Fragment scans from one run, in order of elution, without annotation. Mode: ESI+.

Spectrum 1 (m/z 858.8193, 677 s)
large (above 30% of base peak): 858.817 / 561.558 | medium (10-30%): 559.540 | small (below 10%): 841.792 / 587.568 / 738.579 / 798.596 / 535.536 / 370.355 / 585.562

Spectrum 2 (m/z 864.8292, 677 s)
large (above 30% of base peak): 591.568 / 864.825 / 565.552 | medium (10-30%): 593.583 / 847.806 / 577.516 / 563.536 | small (below 10%): 619.597 / 549.485 / 605.544

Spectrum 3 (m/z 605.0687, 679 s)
large (above 30% of base peak): 411.047 / 217.019 | medium (10-30%): 605.074 | small (below 10%): 484.920 / 219.135 / 346.260 / 263.168

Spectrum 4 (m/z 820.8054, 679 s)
large (above 30% of base peak): 549.483 / 820.802 / 547.469 / 547.543 / 549.557 | medium (10-30%): 575.504 / 521.526 / 521.457 / 523.467 / 561.552

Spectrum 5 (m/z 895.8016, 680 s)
large (above 30% of base peak): 895.797 | small (below 10%): 822.817 / 756.740 / 822.779 / 593.575 / 591.565 / 878.828 / 892.987

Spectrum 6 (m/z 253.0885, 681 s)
large (above 30% of base peak): 195.036 / 116.969 / 59.064 | small (below 10%): 253.091 / 134.981 / 114.952 / 88.938 / 152.990 / 92.933

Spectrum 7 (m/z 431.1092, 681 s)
large (above 30% of base peak): 237.082 / 195.035 | medium (10-30%): 116.968 / 431.110 | small (below 10%): 223.004 / 152.988 / 134.977 / 180.954 / 387.012

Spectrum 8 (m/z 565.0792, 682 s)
large (above 30% of base peak): 371.052 | medium (10-30%): 195.036 / 329.007 | small (below 10%): 310.996 / 565.077 / 268.946 / 116.970 / 184.856

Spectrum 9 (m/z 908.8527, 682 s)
large (above 30% of base peak): 908.855 / 635.589 | medium (10-30%): 607.559 / 551.500 | small (below 10%): 579.529 / 663.624 / 523.470 / 563.569 / 626.513 / 495.450

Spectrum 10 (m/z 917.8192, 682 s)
large (above 30% of base peak): 917.825 | medium (10-30%): 620.600 / 618.584 / 619.596 | small (below 10%): 900.839 / 602.520 / 59.063 / 617.579 / 644.596 / 646.615

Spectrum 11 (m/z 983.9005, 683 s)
large (above 30% of base peak): 983.896 / 661.612 | medium (10-30%): 603.528 / 575.504 / 689.640 / 663.625 | small (below 10%): 687.609 / 687.627 / 633.577 / 605.544

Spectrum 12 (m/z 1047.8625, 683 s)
large (above 30% of base peak): 853.839 | medium (10-30%): 1047.862 / 965.840 | small (below 10%): 780.749 / 853.718

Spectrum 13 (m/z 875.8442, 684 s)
large (above 30% of base peak): 576.501 / 602.516 / 575.500 / 578.518 / 690.644 / 604.530 / 601.512 | medium (10-30%): 577.507 / 858.759 / 603.532

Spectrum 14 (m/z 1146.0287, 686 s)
large (above 30% of base peak): 1146.024 | medium (10-30%): 909.900 / 991.852 | small (below 10%): 846.755 / 872.771 / 577.509 / 603.530 / 604.539 / 578.520 / 845.763

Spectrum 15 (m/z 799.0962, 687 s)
large (above 30% of base peak): 411.043 / 217.016 / 605.073 | medium (10-30%): 799.099 | small (below 10%): 587.062 / 393.033 / 781.781 / 676.919 / 524.484 / 720.908

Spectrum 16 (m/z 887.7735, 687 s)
large (above 30% of base peak): 887.772 | medium (10-30%): 588.568 / 590.598 | small (below 10%): 587.566 / 589.580 / 59.063 / 870.846 / 601.562 / 870.725 / 870.767

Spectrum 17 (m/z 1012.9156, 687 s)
large (above 30% of base peak): 1012.918 | medium (10-30%): 715.652 / 713.636 / 601.512 | small (below 10%): 995.887 / 629.547 / 685.607 / 741.673 / 599.494 / 573.480

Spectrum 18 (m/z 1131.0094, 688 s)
large (above 30% of base peak): 1131.015 | medium (10-30%): 857.750 / 577.513 / 601.511 | small (below 10%): 575.499 / 603.525 / 831.738 / 573.480 / 605.546 / 549.479

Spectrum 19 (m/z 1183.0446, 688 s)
large (above 30% of base peak): 1183.046 / 883.762 | medium (10-30%): 603.531 / 601.514 | small (below 10%): 885.775 / 881.754 / 909.780 / 1166.014 / 575.500 / 599.491

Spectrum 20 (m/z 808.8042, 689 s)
large (above 30% of base peak): 535.542 / 808.800 | small (below 10%): 563.571 / 750.511 / 750.524 / 507.516 / 628.606 / 791.590 / 257.243 / 536.472

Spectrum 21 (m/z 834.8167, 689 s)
large (above 30% of base peak): 834.820 / 561.558 / 535.543 | medium (10-30%): 563.573 | small (below 10%): 519.515 / 577.593 / 575.571 / 817.790 / 505.499 / 533.531

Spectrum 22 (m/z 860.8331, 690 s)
large (above 30% of base peak): 860.836 / 589.587 / 561.557 | medium (10-30%): 563.573 / 587.573 | small (below 10%): 533.526 / 517.493 / 575.569 / 559.543 / 843.801

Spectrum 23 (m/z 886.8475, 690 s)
large (above 30% of base peak): 886.851 / 589.587 / 587.572 | small (below 10%): 869.822 / 615.602 / 589.519 / 877.708 / 587.494 / 601.516 / 613.595

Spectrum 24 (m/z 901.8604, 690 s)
large (above 30% of base peak): 602.518 / 604.532 / 601.513 / 603.529 | medium (10-30%): 884.772 / 59.063 | small (below 10%): 884.824 / 600.494 / 645.619 / 898.887

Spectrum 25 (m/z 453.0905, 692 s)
large (above 30% of base peak): 259.064 / 217.017 | medium (10-30%): 453.091 | small (below 10%): 288.965 / 226.990 / 414.997

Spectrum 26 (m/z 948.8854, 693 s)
large (above 30% of base peak): 948.885 | medium (10-30%): 675.621 / 577.513 / 649.606 | small (below 10%): 677.638 / 549.481 / 605.548 / 647.594 / 563.495 / 703.652

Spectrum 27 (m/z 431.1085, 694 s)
large (above 30% of base peak): 237.082 / 195.035 | medium (10-30%): 116.969 | small (below 10%): 431.111 / 134.977 / 349.073 / 152.987 / 262.970 / 305.005 / 370.989

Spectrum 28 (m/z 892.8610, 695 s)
large (above 30% of base peak): 619.595 / 593.581 / 892.850 | medium (10-30%): 577.512 / 621.613 / 875.831 | small (below 10%): 591.564 / 647.626 / 549.485 / 827.648

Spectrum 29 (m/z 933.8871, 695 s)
large (above 30% of base peak): 933.887 | medium (10-30%): 851.707 | small (below 10%): 59.064 / 660.585 / 923.824 / 634.592 / 633.570 / 604.529 / 606.542 / 632.570

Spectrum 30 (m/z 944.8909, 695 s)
large (above 30% of base peak): 944.882 / 647.628 / 645.611 | medium (10-30%): 671.626 / 927.860 / 673.639 / 575.501 | small (below 10%): 601.506 / 603.524 / 603.543

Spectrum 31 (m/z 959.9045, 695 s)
large (above 30% of base peak): 959.897 | medium (10-30%): 877.718 | small (below 10%): 59.063 / 662.615 / 660.602 / 661.615 / 604.529 / 647.640 / 595.452 / 575.491

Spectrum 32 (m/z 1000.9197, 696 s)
large (above 30% of base peak): 1000.916 | medium (10-30%): 601.512 / 701.636 / 703.654 | small (below 10%): 983.890 / 729.672 / 603.526 / 715.648 / 629.544 / 689.621

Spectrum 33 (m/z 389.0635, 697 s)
large (above 30% of base peak): 195.036 | medium (10-30%): 116.968 / 371.052 | small (below 10%): 389.059 / 152.991 / 134.978 / 329.002 / 345.019 / 263.015 / 220.969

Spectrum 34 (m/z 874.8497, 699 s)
large (above 30% of base peak): 575.498 / 601.512 / 577.513 / 689.634 | medium (10-30%): 603.529 / 603.604 / 575.570 | small (below 10%): 857.752 / 589.586 / 577.586

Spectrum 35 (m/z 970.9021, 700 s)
large (above 30% of base peak): 673.643 / 671.628 / 953.881 | medium (10-30%): 601.511 | small (below 10%): 967.865 / 967.839 / 875.589 / 863.554 / 697.643 / 675.660

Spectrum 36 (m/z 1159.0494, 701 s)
large (above 30% of base peak): 1159.042 | medium (10-30%): 885.786 / 605.547 / 603.535 / 577.515 / 994.878 / 857.749 | small (below 10%): 859.768 / 601.516 / 575.498

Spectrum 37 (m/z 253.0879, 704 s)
large (above 30% of base peak): 195.036 / 116.969 / 59.064 | medium (10-30%): 253.090 | small (below 10%): 134.979 / 152.989 / 88.938 / 114.952

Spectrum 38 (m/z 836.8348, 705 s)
large (above 30% of base peak): 563.572 / 836.836 | medium (10-30%): 577.587 | small (below 10%): 535.538 / 521.528 / 591.605 / 563.492 / 507.513 / 651.535 / 493.495

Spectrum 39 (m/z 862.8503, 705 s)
large (above 30% of base peak): 862.850 / 591.602 / 589.586 | medium (10-30%): 563.571 | small (below 10%): 533.528 / 575.569 / 519.513 / 547.542 / 577.591 / 603.602

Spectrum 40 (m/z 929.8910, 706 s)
large (above 30% of base peak): 929.892 | small (below 10%): 59.063 / 629.546 / 601.513 / 632.564 / 912.777 / 630.541 / 631.553 / 894.624 / 871.701

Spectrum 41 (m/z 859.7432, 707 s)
large (above 30% of base peak): 859.735 | small (below 10%): 774.528 / 674.597 / 562.484 / 815.522 / 776.526 / 59.062 / 574.471 / 561.473 / 588.486

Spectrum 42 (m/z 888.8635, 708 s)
large (above 30% of base peak): 888.863 / 617.617 / 589.587 | small (below 10%): 533.523 / 603.604 / 591.600 / 561.555 / 547.541 / 871.830 / 589.516

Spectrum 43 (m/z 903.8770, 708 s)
large (above 30% of base peak): 604.531 / 603.527 | small (below 10%): 602.516 / 606.545 / 59.063 / 605.540 / 601.516 / 886.785 / 886.756 / 845.673

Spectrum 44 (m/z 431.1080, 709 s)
large (above 30% of base peak): 237.081 / 195.036 | medium (10-30%): 116.969 / 431.104 | small (below 10%): 134.978 / 152.991 / 305.003 / 344.953 / 370.969

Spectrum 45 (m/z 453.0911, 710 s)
large (above 30% of base peak): 259.064 | medium (10-30%): 217.017 / 453.092 | small (below 10%): 371.158 / 350.875 / 392.986 / 228.985 / 156.962 / 370.902 / 128.954

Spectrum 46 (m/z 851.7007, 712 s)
large (above 30% of base peak): 851.700 | medium (10-30%): 578.517 / 577.515 | small (below 10%): 550.492 / 552.508 / 578.600 / 791.452 / 551.505 / 552.487 / 551.480

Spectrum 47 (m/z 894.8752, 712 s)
large (above 30% of base peak): 621.613 | medium (10-30%): 877.863 | small (below 10%): 551.496 / 593.582 / 877.822 / 711.630 / 835.602 / 829.645 / 537.521 / 597.483

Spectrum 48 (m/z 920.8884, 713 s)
large (above 30% of base peak): 647.628 / 920.887 / 621.612 | medium (10-30%): 903.867 / 619.594 / 577.513 | small (below 10%): 591.572 / 649.646 / 909.892 / 593.578

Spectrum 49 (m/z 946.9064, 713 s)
large (above 30% of base peak): 647.628 / 946.900 / 673.645 / 619.597 | medium (10-30%): 929.873 | small (below 10%): 577.517 / 603.530 / 659.584 / 675.664 / 649.633

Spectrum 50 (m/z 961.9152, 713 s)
large (above 30% of base peak): 961.921 / 879.732 | small (below 10%): 59.063 / 597.493 / 951.831 / 879.815 / 951.864 / 926.781 / 951.899

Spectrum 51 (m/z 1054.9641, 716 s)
large (above 30% of base peak): 1054.961 | medium (10-30%): 757.699 / 755.684 / 783.712 | small (below 10%): 573.487 / 601.514 / 195.037 / 1037.933 / 996.902 / 811.739

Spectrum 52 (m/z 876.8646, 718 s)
large (above 30% of base peak): 577.515 / 876.863 / 603.529 / 605.618 | medium (10-30%): 533.526 / 577.586 / 591.605 | small (below 10%): 589.590 / 576.503 / 575.498

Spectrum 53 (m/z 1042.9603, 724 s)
large (above 30% of base peak): 1042.964 | medium (10-30%): 745.701 / 743.686 | small (below 10%): 771.718 / 575.497 / 601.516 / 769.698 / 547.468 / 1025.936 / 797.730

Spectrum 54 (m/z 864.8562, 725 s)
large (above 30% of base peak): 864.866 / 591.603 | medium (10-30%): 577.586 / 605.620 / 535.542 / 782.560 / 549.555 / 521.529 | small (below 10%): 563.572 / 565.513

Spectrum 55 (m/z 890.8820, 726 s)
large (above 30% of base peak): 890.883 | medium (10-30%): 591.604 / 619.635 / 547.542 / 617.620 / 561.556 | small (below 10%): 575.575 / 603.603 / 605.619 / 591.531

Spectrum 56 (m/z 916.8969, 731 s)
large (above 30% of base peak): 916.897 / 645.649 | medium (10-30%): 617.619 / 59.064 / 829.558 / 617.547 | small (below 10%): 631.632 / 561.562 / 573.556 / 589.587

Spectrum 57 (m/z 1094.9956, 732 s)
large (above 30% of base peak): 1094.995 | medium (10-30%): 797.733 / 599.500 | small (below 10%): 1077.970 / 799.747 / 795.720 / 823.741 / 1029.832 / 1059.951 / 1091.490

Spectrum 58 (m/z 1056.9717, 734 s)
large (above 30% of base peak): 1056.980 | medium (10-30%): 785.730 / 575.499 / 757.701 | small (below 10%): 759.714 / 783.715 / 547.470 / 603.525 / 1039.941 / 601.512

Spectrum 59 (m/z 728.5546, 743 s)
large (above 30% of base peak): 728.553 / 339.288 | medium (10-30%): 390.273 / 587.537 | small (below 10%): 613.546 / 663.430 / 462.292 / 292.305 / 711.439 / 710.564

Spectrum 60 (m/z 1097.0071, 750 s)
large (above 30% of base peak): 1097.011 | medium (10-30%): 799.743 / 797.730 / 601.514 | small (below 10%): 825.760 / 573.481 / 1079.978 / 1061.967 / 823.755 / 1093.471

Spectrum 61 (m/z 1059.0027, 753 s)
large (above 30% of base peak): 1058.996 | medium (10-30%): 785.733 / 759.717 / 577.515 | small (below 10%): 549.484 / 787.746 / 813.760 / 603.534 / 563.500 / 1041.976

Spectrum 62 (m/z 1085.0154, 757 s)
large (above 30% of base peak): 1085.011 | medium (10-30%): 785.731 / 575.500 | small (below 10%): 813.763 / 811.748 / 787.748 / 603.532 / 1067.981 / 799.748 / 589.517

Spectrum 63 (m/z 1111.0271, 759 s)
large (above 30% of base peak): 1111.026 | medium (10-30%): 811.747 / 813.764 / 601.515 | small (below 10%): 1094.000 / 985.741 / 1107.440 / 839.778 / 825.756 / 603.531

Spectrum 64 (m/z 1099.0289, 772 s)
large (above 30% of base peak): 1099.026 | medium (10-30%): 799.747 / 575.499 | small (below 10%): 827.778 / 825.764 / 603.530 / 801.762 / 1081.997 / 797.730 / 904.735

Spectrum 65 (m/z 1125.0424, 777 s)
large (above 30% of base peak): 1125.042 | medium (10-30%): 825.762 / 827.777 / 601.513 | small (below 10%): 1108.015 / 853.791 / 573.483

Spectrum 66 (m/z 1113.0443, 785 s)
large (above 30% of base peak): 1113.041 / 813.762 | medium (10-30%): 603.530 | small (below 10%): 575.499 / 841.797 / 1096.017 / 815.777 / 839.783 / 589.514 / 827.780

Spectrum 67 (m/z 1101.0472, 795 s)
large (above 30% of base peak): 1101.039 | medium (10-30%): 827.777 / 801.761 / 577.513 | small (below 10%): 906.754 / 799.745 / 605.546 / 1084.013 / 829.793

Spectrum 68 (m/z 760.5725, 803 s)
large (above 30% of base peak): 760.579 | medium (10-30%): 184.073 | small (below 10%): 371.051 / 372.055 / 355.067 / 505.102 / 281.044 / 125.002 / 371.097

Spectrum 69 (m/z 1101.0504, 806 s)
large (above 30% of base peak): 1101.041 / 801.762 | medium (10-30%): 603.529 | small (below 10%): 827.777 / 906.753 / 577.515 / 829.789 / 575.499 / 549.485 / 799.745

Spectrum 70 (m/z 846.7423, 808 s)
large (above 30% of base peak): 846.745 / 661.606 / 575.501 | medium (10-30%): 573.483 / 549.487 / 547.468 | small (below 10%): 601.517 / 829.730 / 575.537 / 811.721

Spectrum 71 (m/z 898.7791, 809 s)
large (above 30% of base peak): 898.775 / 601.517 | medium (10-30%): 599.497 / 881.759 | small (below 10%): 603.523 / 881.738 / 575.504 / 713.633 / 603.562 / 508.850

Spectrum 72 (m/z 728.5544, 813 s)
large (above 30% of base peak): 728.555 / 339.287 | medium (10-30%): 390.274 / 587.536 | small (below 10%): 711.486 / 613.555 / 711.524 / 462.297 / 123.118 / 565.513

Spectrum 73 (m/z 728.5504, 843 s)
large (above 30% of base peak): 728.551 / 339.287 | medium (10-30%): 390.273 / 587.538 | small (below 10%): 613.548 / 663.398 / 711.464 / 691.660 / 462.295 / 710.561

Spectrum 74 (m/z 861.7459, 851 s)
large (above 30% of base peak): 861.756 | medium (10-30%): 676.626 | small (below 10%): 59.063 / 564.502 / 562.501 / 576.487 / 590.518 / 217.016 / 801.441 / 602.526

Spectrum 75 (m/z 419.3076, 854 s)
large (above 30% of base peak): 149.023 / 314.985 / 419.311 / 358.953 / 195.036 | medium (10-30%): 238.999 / 128.954 / 332.981 / 359.023 / 275.166

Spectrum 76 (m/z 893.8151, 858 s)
large (above 30% of base peak): 893.810 | medium (10-30%): 858.702 / 828.655 / 846.661 / 876.704 | small (below 10%): 59.063 / 833.461 / 576.362 / 592.377 / 751.459

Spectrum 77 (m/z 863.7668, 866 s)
large (above 30% of base peak): 863.774 | small (below 10%): 59.063 / 776.530 / 564.489 / 578.502 / 577.501 / 590.505

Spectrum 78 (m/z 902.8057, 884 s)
large (above 30% of base peak): 902.805 / 603.527 | small (below 10%): 601.508 / 605.549 / 844.666 / 602.516 / 717.672 / 605.529 / 885.767 / 602.542

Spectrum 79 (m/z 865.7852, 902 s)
large (above 30% of base peak): 865.790 / 805.589 | small (below 10%): 783.556 / 787.587 / 59.064 / 807.565 / 805.471 / 578.521

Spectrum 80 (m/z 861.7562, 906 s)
large (above 30% of base peak): 861.757 | medium (10-30%): 676.654 / 59.065 | small (below 10%): 688.614 / 679.544 / 676.623

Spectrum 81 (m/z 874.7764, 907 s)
large (above 30% of base peak): 874.775 / 689.641 / 575.499 | medium (10-30%): 601.513 / 577.513 | small (below 10%): 603.528 / 857.752 / 602.524 / 816.630 / 576.485

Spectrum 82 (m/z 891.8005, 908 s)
large (above 30% of base peak): 891.806 | small (below 10%): 59.064 / 804.558 / 60.065 / 599.498

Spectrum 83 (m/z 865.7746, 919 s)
large (above 30% of base peak): 865.776 / 805.598 | medium (10-30%): 787.582 | small (below 10%): 783.566 / 671.471 / 59.064 / 783.535 / 661.820 / 805.484 / 566.512

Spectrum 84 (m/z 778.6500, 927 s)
large (above 30% of base peak): 743.614 / 778.656 | medium (10-30%): 761.627 / 473.327 / 491.337 / 221.047 / 237.043 | small (below 10%): 725.599 / 731.579 / 209.012

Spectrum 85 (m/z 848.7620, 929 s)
large (above 30% of base peak): 848.763 / 575.498 | medium (10-30%): 549.482 / 577.513 / 551.500 | small (below 10%): 663.607 / 603.524 / 574.487 / 663.648 / 788.430

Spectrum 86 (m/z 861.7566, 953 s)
large (above 30% of base peak): 861.759 | medium (10-30%): 676.623 | small (below 10%): 59.063 / 801.464 / 576.506

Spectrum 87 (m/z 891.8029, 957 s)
large (above 30% of base peak): 891.804 | medium (10-30%): 59.063 | small (below 10%): 804.551 / 604.542 / 831.428 / 706.578 / 831.255 / 833.605 / 592.541 / 888.938

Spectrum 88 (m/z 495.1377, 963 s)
large (above 30% of base peak): 259.064 / 495.137 | medium (10-30%): 301.076 / 217.017 / 239.002 | small (below 10%): 413.264 / 374.937 / 435.037 / 128.954 / 390.910

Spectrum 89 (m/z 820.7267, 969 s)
large (above 30% of base peak): 820.738 / 549.487 / 547.467 | medium (10-30%): 575.503 / 743.605 | small (below 10%): 521.457 / 761.593 / 635.569 / 760.380 / 762.602

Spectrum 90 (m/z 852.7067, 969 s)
large (above 30% of base peak): 852.706 / 579.529 | medium (10-30%): 551.501 | small (below 10%): 553.513 / 792.461 / 817.671 / 801.625 / 835.673 / 732.809 / 674.238

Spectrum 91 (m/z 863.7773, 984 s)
large (above 30% of base peak): 863.773 | small (below 10%): 59.063 / 776.497 / 744.618 / 564.500 / 803.484

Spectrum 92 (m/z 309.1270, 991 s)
large (above 30% of base peak): 309.130 | medium (10-30%): 227.042 | small (below 10%): 116.969 / 128.955 / 226.988 / 291.961 / 226.966 / 64.980 / 144.929 / 59.065

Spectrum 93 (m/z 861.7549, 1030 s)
large (above 30% of base peak): 861.760 | medium (10-30%): 676.620 | small (below 10%): 59.063 / 801.439 / 676.665 / 564.502

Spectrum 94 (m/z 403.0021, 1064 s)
large (above 30% of base peak): 238.999 / 321.002 | medium (10-30%): 403.006 / 342.939 | small (below 10%): 320.943 / 282.966 / 342.976 / 317.000 / 298.991 / 384.894

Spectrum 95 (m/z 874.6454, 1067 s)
large (above 30% of base peak): 689.638 / 874.645 | small (below 10%): 575.500 / 601.512 / 577.517 / 603.526 / 688.631 / 352.284 / 687.621

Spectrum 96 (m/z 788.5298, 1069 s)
large (above 30% of base peak): 603.531 / 788.538 | small (below 10%): 184.073 / 265.251 / 339.290

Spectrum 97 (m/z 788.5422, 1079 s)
large (above 30% of base peak): 603.529 / 788.536 | small (below 10%): 184.073 / 339.288 / 352.284

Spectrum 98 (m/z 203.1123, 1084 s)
large (above 30% of base peak): 101.010 / 83.000 / 143.055 | medium (10-30%): 161.066 / 143.020 / 119.020 / 203.114 | small (below 10%): 161.969 / 173.108 / 161.029

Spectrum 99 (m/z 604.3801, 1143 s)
large (above 30% of base peak): 604.379 / 263.163 | medium (10-30%): 207.101 / 177.127 / 475.230 | small (below 10%): 531.291 / 219.137 / 163.075 / 121.065 / 587.351

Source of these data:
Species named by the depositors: Mus musculus
This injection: material: Sciatic Nerve; genotype: db/m control; method: positive ion mode; health: control
Data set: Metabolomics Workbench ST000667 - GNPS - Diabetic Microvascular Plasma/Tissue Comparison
